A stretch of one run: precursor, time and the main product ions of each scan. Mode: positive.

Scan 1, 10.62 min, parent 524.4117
(92.0593 43), (93.9541 42), (99.0808 100), (121.0634 51), (136.9929 54)
(140.9897 49), (149.1066 39), (163.1487 52), (170.0149 48), (189.0859 39)
(191.1012 39), (195.0701 71), (198.9886 48), (221.9733 58), (238.9771 46)
(240.0888 42), (244.9452 41), (268.9930 83), (281.0182 42), (282.0132 45)
(284.9003 39), (301.9776 43), (313.2863 62), (329.1721 41), (331.2993 45)
(332.3029 75), (335.1105 48), (359.2236 48), (368.2697 70), (413.9039 42)
(467.3175 64), (470.2718 43), (503.7722 43), (505.4305 68), (521.9519 54)
(522.9091 54)

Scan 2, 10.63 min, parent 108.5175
(78.9961 25), (89.0103 31), (96.0092 62), (98.0141 100), (99.9466 24)
(100.0102 42), (105.0133 22), (106.0158 85)

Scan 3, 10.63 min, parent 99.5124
(88.0037 7), (88.0966 5), (91.0101 8), (96.0104 18), (96.9856 8)
(97.0102 100), (97.0942 10)

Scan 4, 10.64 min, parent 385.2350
(117.0956 9), (139.1144 9), (143.0022 10), (155.0601 8), (170.9395 9)
(181.0805 7), (209.0690 8), (218.8850 9), (247.0648 9), (247.1276 9)
(252.9055 9), (283.1473 7), (287.1036 17), (324.7108 9), (328.8738 13)
(338.3449 20), (340.6526 13), (341.1937 7), (341.2673 7), (342.7945 12)
(344.1691 9), (345.8247 9), (352.3030 9), (357.8340 13), (360.7909 18)
(361.2919 11), (361.8316 10), (365.7669 8), (373.2959 10), (373.7974 12)
(381.7704 7), (383.1993 9), (383.2747 46), (383.3159 9), (383.4591 7)
(385.2399 100)

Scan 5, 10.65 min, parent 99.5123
(74.9375 6), (78.9989 8), (87.0037 8), (88.0072 19), (96.0102 31)
(97.0098 100), (97.9955 8), (98.0086 11)

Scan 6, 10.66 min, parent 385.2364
(93.0360 12), (132.9981 16), (136.0046 13), (167.0636 10), (180.9621 9)
(188.9033 13), (192.9104 12), (193.9830 14), (207.0987 16), (220.8161 17)
(226.1150 17), (226.9786 11), (233.0293 9), (257.0944 12), (264.0592 9)
(269.2770 10), (272.1105 12), (283.7218 11), (284.7737 11), (295.1925 12)
(296.3284 14), (303.2101 11), (338.3416 17), (344.1579 16), (345.9051 10)
(347.3203 8), (351.8005 9), (353.2537 10), (356.8035 11), (360.8033 10)
(379.9623 9), (382.2988 9), (383.2329 23), (383.2753 78), (383.3130 16)
(385.2368 100)

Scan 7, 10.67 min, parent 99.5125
(74.9304 9), (88.0046 32), (89.9375 8), (92.9476 12), (95.0147 13)
(96.0078 49), (97.0098 100), (97.0378 13)

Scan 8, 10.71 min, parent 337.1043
(97.1022 17), (107.0893 9), (141.0519 9), (163.1461 10), (170.1548 9)
(183.0889 10), (193.0354 6), (205.1978 9), (209.0349 12), (212.1847 13)
(222.1205 7), (224.2054 7), (224.2473 12), (228.9633 7), (248.0189 8)
(251.8857 5), (254.8913 6), (259.0500 9), (263.1838 7), (275.0445 9)
(275.1971 15), (277.7156 20), (296.3254 6), (306.9096 11), (311.9012 11)
(313.8620 9), (317.2284 12), (318.2207 7), (321.2990 6), (331.2168 7)
(335.1025 13), (335.2131 5), (335.2517 18), (335.2996 14), (337.1050 100)

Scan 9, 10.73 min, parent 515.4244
(134.9742 9), (144.0085 11), (197.0007 9), (205.9756 9), (212.1395 9)
(217.0820 10), (221.1353 19), (227.0487 12), (229.2094 9), (231.1585 11)
(236.9965 12), (241.1130 12), (278.0657 13), (297.2807 10), (305.1580 11)
(315.1114 10), (348.2943 10), (350.1558 15), (350.2791 11), (359.1463 11)
(359.2793 71), (359.7844 24), (360.2871 16), (360.7505 11), (368.2882 100)
(368.7864 38), (370.2579 9), (370.7902 10), (396.7518 11), (421.3300 10)
(460.2643 13), (474.0084 12), (503.4098 10), (513.3552 15), (513.3842 15)
(515.4265 64)

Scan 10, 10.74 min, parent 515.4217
(137.0010 12), (143.0110 12), (171.0089 15), (178.0082 12), (205.9936 12)
(212.1339 14), (217.9511 12), (219.0368 16), (221.1505 33), (243.1386 12)
(267.1005 26), (270.8719 12), (292.9432 12), (295.0686 15), (350.2699 23)
(350.7776 18), (351.2936 14), (356.7679 12), (359.2781 82), (359.7802 37)
(360.2659 12), (360.7764 14), (361.2735 14), (361.7750 21), (368.2921 95)
(368.7879 100), (369.2962 33), (370.7919 14), (393.1986 15), (407.2741 13)
(472.2307 19), (479.0721 14), (493.1491 19), (512.3597 31), (513.3827 18)
(515.4240 71)

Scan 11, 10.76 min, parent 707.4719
(181.0463 10), (184.0708 11), (230.0550 8), (265.1501 10), (267.0025 20)
(268.9983 8), (307.1789 8), (313.2935 15), (321.2376 8), (331.3003 26)
(363.2171 11), (377.2765 16), (390.8307 8), (407.2030 10), (449.2769 9)
(489.3580 10), (522.9096 9), (523.4160 10), (523.9109 11), (524.4106 75)
(524.9138 100), (525.4072 40), (525.9129 23), (526.4124 10), (544.9209 14)
(545.3876 10), (603.3868 16), (635.3987 11), (659.4471 8), (660.4404 8)
(689.4907 8), (703.4857 10), (704.4709 12), (705.3844 15), (705.4678 40)
(707.4764 100)

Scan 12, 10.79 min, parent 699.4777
(81.0292 2), (99.0809 3), (117.0888 3), (137.0986 2), (166.1282 2)
(175.1315 3), (186.1218 2), (200.8121 2), (236.8625 2), (237.0775 2)
(247.0097 2), (322.2636 2), (397.1492 2), (437.2952 2), (455.8702 2)
(459.3310 2), (510.3902 2), (529.3614 2), (531.4357 2), (545.3736 2)
(650.4248 2), (675.9175 2), (689.4894 2), (696.4785 2), (696.9990 10)
(697.4000 2), (697.4406 3), (697.5033 15), (699.4766 100)

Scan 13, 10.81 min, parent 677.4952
(101.0961 6), (117.0899 63), (125.0945 7), (157.1197 7), (175.1321 100)
(204.1569 23), (224.1371 8), (233.1751 66), (260.2872 7), (261.0732 7)
(262.1936 21), (291.2191 26), (328.2152 7), (341.2711 8), (349.2635 11)
(350.2645 9), (353.2986 8), (359.2799 30), (363.7784 7), (368.2833 20)
(368.7875 20), (369.7947 7), (380.3107 9), (451.2484 7), (483.3384 6)
(508.9366 9), (515.4277 34), (515.9233 47), (516.4238 23), (519.3640 9)
(597.9452 11), (604.3903 7), (631.4151 7), (640.0043 8), (674.4709 8)
(675.4451 47)

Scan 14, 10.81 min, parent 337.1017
(83.0853 13), (111.1124 7), (115.9691 10), (124.0966 12), (177.0903 6)
(181.0827 4), (186.8887 7), (194.8892 5), (236.8754 7), (268.1119 5)
(292.0833 7), (295.0660 8), (303.3173 7), (310.8475 4), (312.8509 7)
(318.2105 7), (318.2726 7), (320.2092 4), (321.1672 7), (321.3156 4)
(324.9104 6), (328.9697 3), (335.2268 9), (337.1035 100)

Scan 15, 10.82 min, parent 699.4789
(81.0315 2), (117.0913 4), (175.1370 2), (184.0738 1), (186.1253 2)
(215.1453 3), (233.1717 2), (244.1647 3), (245.1767 1), (291.2122 1)
(484.3668 1), (507.3612 1), (509.3759 1), (603.3861 1), (657.0784 1)
(661.4506 1), (679.4713 1), (688.4903 4), (688.9944 2), (689.4864 2)
(693.0558 1), (696.4739 2), (696.9960 18), (697.4512 6), (697.5000 11)
(697.5750 2), (697.9518 1), (699.4809 100)

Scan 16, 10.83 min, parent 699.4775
(81.0282 2), (117.0888 2), (175.1339 4), (209.0805 1), (215.1435 4)
(233.1757 1), (244.1613 2), (273.1873 2), (291.2100 1), (371.1015 1)
(371.2465 1), (476.2893 1), (531.9211 1), (661.4454 1), (688.4791 2)
(688.9886 2), (696.4711 2), (697.0004 24), (697.4376 4), (697.5034 16)
(697.5699 1), (697.6472 1), (699.4746 100)

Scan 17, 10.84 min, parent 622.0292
(75.0249 2), (101.0632 3), (153.0014 5), (171.0116 10), (173.0393 3)
(173.1174 4), (227.9280 4), (241.9464 4), (246.1416 3), (246.9838 3)
(292.6924 3), (315.0650 3), (316.7022 3), (323.3854 3), (331.9524 3)
(339.2997 3), (349.2662 3), (350.9510 2), (370.9690 3), (373.9615 4)
(387.2480 3), (393.9557 3), (424.3272 3), (453.2707 2), (477.9910 4)
(531.1357 3), (539.9991 5), (589.8012 4), (604.8240 2), (615.8367 3)
(619.3708 14), (619.4238 3), (620.3854 3), (620.4243 3), (620.4532 5)
(622.0272 100)

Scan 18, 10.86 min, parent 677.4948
(99.0820 8), (101.0956 11), (107.0828 7), (117.0902 85), (118.0936 8)
(146.1104 14), (175.1333 100), (176.1356 8), (177.1500 6), (191.1302 6)
(204.1534 10), (212.1479 7), (233.1738 57), (234.1760 25), (262.1997 26)
(271.2130 6), (291.2119 17), (292.1088 6), (349.2634 6), (350.2611 11)
(353.2745 8), (359.2859 13), (359.7746 15), (368.2810 17), (368.7914 11)
(370.2900 7), (407.2957 12), (422.2298 6), (465.3429 13), (515.4253 31)
(515.9308 22), (537.4543 8), (641.1078 6), (674.4192 8), (674.4689 10)
(675.4439 18)

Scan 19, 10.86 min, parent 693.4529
(117.0929 14), (186.1250 5), (195.0678 4), (233.1734 9), (239.1189 3)
(244.1657 3), (264.9700 4), (268.9951 3), (273.1859 5), (279.0010 3)
(291.2139 6), (302.2009 4), (331.2117 5), (331.2989 10), (505.3489 5)
(507.3560 3), (523.9143 4), (524.4031 8), (524.9093 16), (525.3492 5)
(525.4114 37), (525.9128 10), (526.3795 3), (526.4216 4), (526.9042 3)
(546.4357 4), (546.9108 4), (563.3658 3), (600.4454 3), (637.8928 3)
(647.4335 4), (688.4966 4), (690.4504 6), (691.4476 22), (693.4568 100)

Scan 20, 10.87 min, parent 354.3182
(75.0269 4), (77.0052 4), (79.0226 3), (93.0363 3), (95.0153 4)
(97.0456 2), (97.1043 2), (99.0627 3), (103.0574 2), (107.0536 2)
(111.0620 2), (113.0279 2), (117.0721 4), (131.0877 6), (135.0809 4)
(145.1035 4), (147.0837 3), (251.2741 2), (313.2874 13), (314.2933 4)
(331.3020 90), (332.3050 25), (333.3013 5), (349.3154 9), (350.3142 5)
(352.2562 2), (354.3182 100)

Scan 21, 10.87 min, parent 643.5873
(87.0421 3), (106.0752 2), (113.1349 2), (115.0604 2), (121.0143 8)
(127.1494 2), (137.0084 17), (138.0097 3), (139.0013 2), (153.0030 16)
(155.0212 15), (171.0135 49), (172.0139 6), (172.9978 2), (173.0166 4)
(175.1345 2), (199.0684 2), (240.1183 3), (249.2626 2), (279.0755 2)
(336.2074 2), (341.1959 5), (390.3073 2), (391.3035 35), (392.2662 2)
(392.3105 12), (393.3157 3), (467.3711 3), (477.3311 2), (601.4838 2)
(606.7125 2), (625.5693 2), (640.2690 2), (641.4268 4), (641.4796 4)
(643.5884 100)

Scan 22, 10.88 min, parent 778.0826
(153.0058 10), (157.0262 12), (175.1357 10), (184.0713 24), (193.1236 9)
(220.2515 13), (224.1286 10), (233.9816 12), (240.0371 9), (313.2301 10)
(371.1038 15), (412.2706 11), (423.8222 14), (426.6932 13), (489.3439 10)
(491.3084 15), (540.0948 10), (595.3943 9), (604.3508 14), (630.3828 19)
(673.5157 9), (693.4398 9), (693.9186 19), (693.9907 100), (694.9990 25)
(736.0356 61), (737.0235 18), (756.4996 10), (774.4790 23), (774.5355 13)
(774.5793 10), (774.6369 19), (775.5007 58), (775.6113 18), (776.5049 35)
(778.0893 60)

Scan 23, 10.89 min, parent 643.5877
(118.9992 3), (121.0124 14), (137.0093 10), (139.0222 5), (153.0019 17)
(155.0188 13), (156.9999 2), (167.0445 3), (170.9826 3), (171.0142 65)
(171.0579 3), (172.0080 6), (172.9998 3), (185.0886 2), (221.1026 2)
(229.1410 2), (233.1510 3), (249.0199 2), (256.0699 2), (268.9622 3)
(287.1111 2), (309.1808 2), (347.1955 3), (369.2224 3), (391.3035 34)
(392.3076 13), (393.3085 3), (407.3066 3), (478.3842 4), (506.3464 3)
(601.4705 2), (632.6275 2), (641.4044 3), (641.4426 4), (641.4767 4)
(643.5880 100)

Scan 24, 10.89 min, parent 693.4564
(117.0431 2), (117.0905 6), (125.0943 3), (139.0743 2), (175.1311 6)
(211.0881 4), (247.0231 2), (249.1562 2), (268.9903 3), (273.1854 4)
(331.2111 2), (331.3048 6), (378.2737 2), (388.2384 3), (437.2142 3)
(483.3666 4), (505.3431 6), (505.3815 2), (524.4083 5), (524.9051 14)
(525.4012 9), (525.9096 5), (526.4216 3), (526.9086 4), (527.3988 2)
(527.9135 4), (545.9315 3), (617.4094 3), (621.4293 3), (647.4477 4)
(677.4507 2), (688.4987 3), (688.9910 3), (690.4477 5), (691.4348 15)
(693.4546 100)

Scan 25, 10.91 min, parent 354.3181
(75.0258 2), (77.0044 2), (79.0214 3), (93.0371 4), (95.0167 6)
(107.0496 2), (113.0259 3), (117.0714 7), (121.0641 2), (131.0891 9)
(147.0821 2), (149.0967 3), (253.3031 2), (313.2943 14), (314.2918 3)
(329.2873 2), (331.3008 80), (332.1897 2), (332.3049 20), (333.3088 3)
(336.3036 2), (349.3105 11), (350.3114 2), (351.8420 2), (354.3174 100)

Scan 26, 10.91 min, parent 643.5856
(95.0876 2), (121.0137 9), (132.1033 2), (137.0077 8), (138.0020 2)
(153.0026 8), (155.0168 16), (171.0145 53), (172.0163 14), (173.0112 6)
(182.0360 2), (189.0223 2), (257.9227 2), (275.8604 2), (295.0764 2)
(309.1368 3), (312.0859 2), (335.1358 2), (357.1342 2), (367.2226 2)
(373.2965 4), (384.2659 2), (391.3059 24), (392.3045 11), (399.9404 2)
(407.2991 5), (413.2856 2), (425.1097 3), (428.1846 2), (468.1119 2)
(484.3723 3), (553.5732 2), (641.2955 2), (641.4541 4), (641.9106 2)
(643.5861 100)

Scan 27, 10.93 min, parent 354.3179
(75.0271 6), (77.0048 6), (85.0994 2), (89.0404 3), (93.0382 6)
(95.0159 7), (99.0627 2), (107.0541 4), (113.0263 2), (113.0785 3)
(117.0736 8), (118.0749 4), (121.0624 3), (131.0886 11), (135.0817 4)
(145.1080 3), (147.0778 4), (163.1138 2), (313.2945 17), (331.3011 78)
(332.3058 19), (333.3031 3), (334.3092 2), (349.3088 9), (350.3175 7)
(354.3174 100)

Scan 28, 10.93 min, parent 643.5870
(121.0111 5), (125.1016 3), (137.0078 19), (139.0235 5), (153.0037 11)
(155.0185 23), (171.0125 100), (172.0114 9), (173.0081 5), (173.0984 3)
(191.0180 3), (212.0986 3), (214.9844 3), (258.1652 5), (313.2686 6)
(319.7961 3), (324.2702 3), (342.8854 3), (367.6832 3), (389.2836 3)
(391.3056 40), (392.3041 9), (393.2987 4), (394.3205 5), (409.0059 3)
(468.3763 5), (478.3640 3), (520.6908 3), (570.6723 3), (593.1891 3)
(640.4033 4), (640.4426 3), (640.9219 3), (641.4354 9), (641.4873 6)
(643.5882 61)

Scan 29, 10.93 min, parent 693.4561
(195.0669 3), (209.0811 2), (225.0757 2), (242.1284 2), (251.1277 2)
(252.9875 2), (313.2900 2), (327.2215 2), (331.2951 4), (332.3044 6)
(366.2402 2), (369.7479 2), (377.2790 4), (389.7635 2), (437.2206 5)
(440.1547 2), (483.3669 2), (505.3470 7), (524.4147 5), (524.9132 18)
(525.4103 15), (525.9138 10), (526.4264 3), (526.9115 4), (529.9397 3)
(530.3431 2), (533.9292 2), (545.4318 2), (617.4438 2), (640.2089 2)
(647.4492 3), (689.5040 2), (690.4637 8), (691.4477 18), (691.5250 5)
(693.4549 100)

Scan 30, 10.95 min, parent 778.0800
(184.0717 20), (237.1086 12), (243.9490 7), (245.9292 9), (253.0708 8)
(255.1276 7), (286.0101 8), (339.2696 9), (340.3020 7), (426.2958 8)
(430.1022 7), (454.1449 8), (467.2310 7), (495.3709 8), (521.2520 8)
(521.3883 7), (531.3536 8), (541.9688 7), (625.2025 7), (631.2738 7)
(632.4951 8), (693.9886 100), (694.9973 21), (706.2146 7), (717.0526 8)
(719.4818 8), (729.4971 8), (732.4879 10), (736.0239 17), (746.4534 8)
(757.4756 8), (774.4764 18), (774.5490 11), (775.4963 88), (776.5081 28)
(778.0826 37)

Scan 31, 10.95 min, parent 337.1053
(90.9776 6), (107.0863 11), (109.0226 6), (139.1481 16), (144.0884 8)
(149.1313 7), (150.9663 8), (151.0707 9), (163.0739 11), (163.1495 10)
(166.0527 8), (173.0158 8), (182.0583 9), (195.1312 17), (235.2120 6)
(249.1782 11), (251.9091 9), (255.8840 8), (256.9348 10), (262.8579 8)
(270.9781 8), (274.1069 9), (283.1579 9), (293.1003 10), (294.2186 6)
(319.2132 5), (319.2941 5), (321.1748 8), (321.3119 10), (333.8656 8)
(335.1875 7), (335.2210 10), (337.1027 100)

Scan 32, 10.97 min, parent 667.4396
(109.1014 7), (121.0132 11), (137.0075 8), (152.9998 10), (155.0201 17)
(171.0112 37), (211.0931 11), (312.1716 8), (365.1979 12), (367.3091 9)
(391.3064 23), (392.2937 16), (393.3044 9), (397.2730 9), (400.2302 8)
(407.2928 8), (409.2138 9), (411.2026 8), (415.2284 15), (434.3351 10)
(438.2589 9), (447.3347 11), (480.3517 11), (485.3435 8), (524.9108 9)
(575.3653 9), (577.3749 39), (578.3520 18), (619.4182 8), (643.5854 47)
(644.5892 50), (645.5880 10), (649.4230 11), (664.4531 18), (665.4594 88)
(667.4348 100)

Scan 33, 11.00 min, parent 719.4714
(143.0148 5), (179.0633 4), (184.0724 21), (185.0733 6), (189.0164 4)
(206.1396 6), (208.0377 4), (209.0750 5), (214.9893 5), (215.1312 4)
(227.1266 9), (273.1877 6), (367.2879 7), (377.2662 5), (385.2623 4)
(390.2244 8), (414.2866 4), (433.2187 4), (464.7799 4), (467.3759 7)
(477.9920 5), (495.3506 4), (510.3931 5), (519.2463 6), (519.3336 10)
(531.3599 9), (547.3539 5), (659.4279 4), (673.4726 5), (675.4490 8)
(715.4641 4), (716.4163 4), (716.6096 4), (717.4524 31), (717.5546 7)
(719.4757 100)

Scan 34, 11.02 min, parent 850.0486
(207.1256 2), (243.9402 2), (245.9418 4), (247.9292 3), (314.8937 2)
(350.7754 3), (359.2716 6), (359.7825 3), (368.7840 4), (371.0976 2)
(431.9460 2), (505.3907 3), (515.4338 4), (515.9388 6), (543.9572 5)
(547.4220 3), (561.3703 2), (563.9658 4), (575.3190 2), (583.9818 4)
(655.9786 2), (661.4233 2), (662.4692 2), (675.9808 9), (749.4613 3)
(796.8558 2), (803.5084 2), (807.6774 2), (807.8795 3), (808.0027 100)
(809.0076 13), (810.0015 3), (846.5637 6), (847.4968 5), (847.5544 9)
(850.0526 42)

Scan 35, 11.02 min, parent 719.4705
(117.0941 9), (171.0371 4), (174.1179 4), (175.1335 12), (184.0717 9)
(185.0686 4), (193.0475 5), (223.0917 5), (227.1234 5), (233.1723 10)
(244.1654 13), (249.1389 4), (302.2053 5), (355.2283 4), (386.2783 6)
(392.2156 4), (416.1641 4), (423.2300 6), (437.1588 4), (437.2201 6)
(489.2678 4), (489.3161 5), (492.3440 4), (497.3861 5), (505.3110 12)
(506.2606 4), (506.3087 6), (509.0453 4), (519.3280 4), (532.3671 5)
(543.7708 4), (635.0314 4), (716.4785 10), (717.4633 28), (717.5714 12)
(719.4760 100)

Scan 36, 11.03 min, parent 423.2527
(86.0930 13), (87.0500 17), (89.1073 17), (131.0012 14), (135.9707 12)
(158.0603 15), (170.9914 15), (173.0117 28), (176.9853 12), (178.9909 12)
(189.0072 21), (191.0072 16), (198.9750 13), (199.0240 21), (213.0193 14)
(239.0583 17), (283.0238 12), (315.1445 27), (339.1818 29), (359.2160 35)
(375.2138 24), (377.2198 100), (379.2236 18), (380.7774 32), (381.3330 15)
(389.7446 13), (394.2431 16), (395.2296 82), (396.2369 25), (397.2165 24)
(400.2324 59), (402.2256 30), (413.2434 17), (418.2426 14), (421.2286 25)
(421.3293 18)

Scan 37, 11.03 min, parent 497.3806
(116.9733 5), (119.0122 4), (148.0054 4), (155.0140 11), (172.9703 5)
(173.0075 4), (200.9992 5), (203.0240 4), (209.0061 4), (223.0712 7)
(235.0001 5), (239.1109 6), (248.1637 4), (267.1216 6), (269.9582 5)
(297.9419 6), (332.9553 7), (351.1473 5), (351.2052 8), (368.2935 7)
(373.2262 8), (389.8689 6), (395.3375 4), (420.2788 5), (435.0951 5)
(435.2329 9), (439.2851 5), (441.1313 7), (476.3949 9), (478.3755 8)
(494.5611 11), (494.5954 9), (495.1513 4), (495.2961 7), (495.8341 5)
(497.3820 100)

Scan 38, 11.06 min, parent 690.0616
(87.0430 14), (117.0891 13), (181.0508 10), (201.0955 10), (215.1392 21)
(227.1291 11), (237.1062 12), (264.9783 10), (267.0010 31), (269.9770 15)
(277.1056 14), (281.0229 13), (292.2381 10), (331.3068 10), (332.3166 14)
(355.2804 22), (356.2944 14), (367.2629 14), (483.3588 11), (514.4464 10)
(522.9097 49), (523.4064 33), (523.9031 16), (524.4053 100), (524.8994 54)
(525.4100 48), (525.9103 40), (527.4481 11), (531.3402 11), (531.3829 11)
(591.3809 12), (687.1562 12), (687.4488 43), (687.4849 47), (688.4393 10)
(688.4915 15)

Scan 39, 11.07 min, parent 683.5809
(353.2218 3), (353.2838 100), (354.2876 20), (355.2872 5), (359.2802 2)
(368.2885 4), (368.7846 3), (515.4246 8), (515.9261 8), (516.4272 2)
(577.3759 2), (681.4529 16)

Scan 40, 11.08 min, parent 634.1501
(165.1625 5), (185.1245 6), (213.0896 4), (225.0405 4), (226.0476 4)
(227.0081 4), (231.0200 4), (268.0029 4), (269.0029 7), (299.0654 10)
(300.0708 4), (301.0484 4), (302.7161 4), (303.1516 5), (349.2203 4)
(352.8249 5), (355.0773 4), (356.0676 5), (359.0612 6), (373.0977 5)
(447.3004 5), (448.1138 4), (448.1599 6), (461.3053 4), (468.6954 4)
(471.3648 5), (472.7572 5), (475.3823 4), (533.3433 5), (587.2186 6)
(617.4136 5), (631.3846 10), (631.5416 6), (634.1510 100)

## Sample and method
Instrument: maXis
Run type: blank
Project: CalTech murine model autism study
MassIVE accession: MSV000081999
